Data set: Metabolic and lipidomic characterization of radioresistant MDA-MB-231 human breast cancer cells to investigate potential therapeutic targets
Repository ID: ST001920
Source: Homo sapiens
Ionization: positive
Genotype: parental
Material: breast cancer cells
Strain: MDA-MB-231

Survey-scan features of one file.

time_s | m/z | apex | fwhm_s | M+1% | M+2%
80 | 641.2 | 1.7e4 | 1 | - | -
80 | 834.3 | 1.6e4 | 3 | - | -
80 | 776.4 | 1.6e4 | 7 | - | -
80 | 685.7 | 1.5e4 | 1 | - | -
80 | 943.9 | 1.5e4 | 5 | 82 | -
80 | 676.0 | 1.4e4 | 1 | - | -
80 | 718.5 | 3.1e4 | 3 | - | -
80 | 805.2 | 3.0e4 | 4 | - | -
80 | 757.8 | 1.9e4 | 4 | - | -
80 | 895.0 | 1.6e4 | 10 | - | -
80 | 687.3 | 1.6e4 | 5 | - | -
80 | 790.5 | 2.1e4 | 2 | - | -
80 | 607.5 | 1.8e4 | 6 | - | -
80 | 684.1 | 1.8e4 | 3 | - | -
80 | 703.5 | 1.7e4 | 6 | - | -
80 | 686.2 | 1.7e4 | 4 | - | -
80 | 770.7 | 1.5e4 | 2 | - | -
80 | 1044.0 | 1.4e4 | 1 | 85 | -
80 | 608.3 | 2.7e4 | 7 | - | -
80 | 593.7 | 2.2e4 | 6 | - | -
80 | 835.5 | 1.5e4 | 5 | - | -
80 | 1168.3 | 1.5e4 | 6 | - | -
80 | 1038.3 | 1.4e4 | 3 | - | -
80 | 592.9 | 2.8e4 | 8 | - | -
80 | 623.0 | 2.1e4 | 8 | - | -
80 | 704.5 | 1.8e4 | 7 | - | -
80 | 608.8 | 3.0e4 | 17 | - | -
80 | 830.4 | 2.0e4 | 7 | - | -
80 | 522.4 | 1.7e4 | 4 | - | -
80 | 777.0 | 1.5e4 | 9 | - | -
80 | 593.2 | 2.0e4 | 1 | - | -
80 | 790.9 | 1.9e4 | 3 | - | -
80 | 1015.3 | 1.8e4 | 9 | - | -
80 | 565.1 | 1.5e4 | 5 | - | -
81 | 747.4 | 2.2e4 | 6 | - | -
81 | 798.5 | 1.8e4 | 3 | - | -
81 | 896.4 | 1.7e4 | 15 | - | -
81 | 1085.6 | 1.6e4 | 3 | - | -
81 | 835.6 | 1.5e4 | 2 | - | -
81 | 537.0 | 1.5e4 | 2 | - | -
